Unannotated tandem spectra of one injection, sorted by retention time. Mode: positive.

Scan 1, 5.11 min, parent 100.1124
S, 50-100% | 55.0576 83.0877 100.1140
W, 0-10% | 53.0421 54.8943 59.0642 67.0561

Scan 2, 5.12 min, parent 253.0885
S, 50-100% | 116.9685 195.0364
M, 10-50% | 59.0631 253.0888
W, 0-10% | 88.9376 114.9529 134.9789 152.9884

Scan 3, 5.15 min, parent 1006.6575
S, 50-100% | 1006.6573
M, 10-50% | 747.3793
W, 0-10% | 259.1779 543.2447 653.2505 697.5399 709.3141 709.3460 765.4161 821.4329

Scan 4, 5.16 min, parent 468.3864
S, 50-100% | 468.3798
M, 10-50% | 89.0633 177.1107 283.1671 451.3615
W, 0-10% | 191.9355 283.1826 283.1986 450.2722 451.4139

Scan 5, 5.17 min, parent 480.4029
S, 50-100% | 445.3647 480.4001
M, 10-50% | 463.3719
W, 0-10% | 165.0900 167.0795 174.1571 289.2936 307.2947 417.3636 427.3492

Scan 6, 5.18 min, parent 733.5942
S, 50-100% | 675.5402
M, 10-50% | 184.0734 733.5895

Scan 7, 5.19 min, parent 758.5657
S, 50-100% | 698.5264 758.5593
M, 10-50% | 184.0743 639.4532
W, 0-10% | 371.0500 515.4702 638.4529 697.5242 700.4724 700.5104

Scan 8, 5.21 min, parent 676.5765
S, 50-100% | 184.0744
M, 10-50% | 185.0771
W, 0-10% | 86.0982 125.0008 658.5350 674.3798

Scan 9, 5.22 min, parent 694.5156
S, 50-100% | 579.5318 694.5198
W, 0-10% | 184.0751 458.4184 458.4381 474.4673 492.4804 654.4048 664.9732 677.4397

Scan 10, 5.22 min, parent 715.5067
S, 50-100% | 715.5009
M, 10-50% | 656.4324
W, 0-10% | 162.9571 184.0738 445.2000 504.2920 505.3058 532.4348 698.4750 698.5123

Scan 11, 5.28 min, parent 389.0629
S, 50-100% | 195.0368
M, 10-50% | 116.9691 371.0535
W, 0-10% | 114.9531 134.9782 152.9903 329.0035 329.0159 389.0674

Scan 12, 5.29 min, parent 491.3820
S, 50-100% | 491.3792
M, 10-50% | 59.0631 195.0372
W, 0-10% | 59.0742 83.0853 100.1136 149.1005 257.2084 379.1529 474.3236

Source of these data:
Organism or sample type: Homo sapiens
Method: positive mode QTOF
Material: fasted plasma
Clinical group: healthy control
Data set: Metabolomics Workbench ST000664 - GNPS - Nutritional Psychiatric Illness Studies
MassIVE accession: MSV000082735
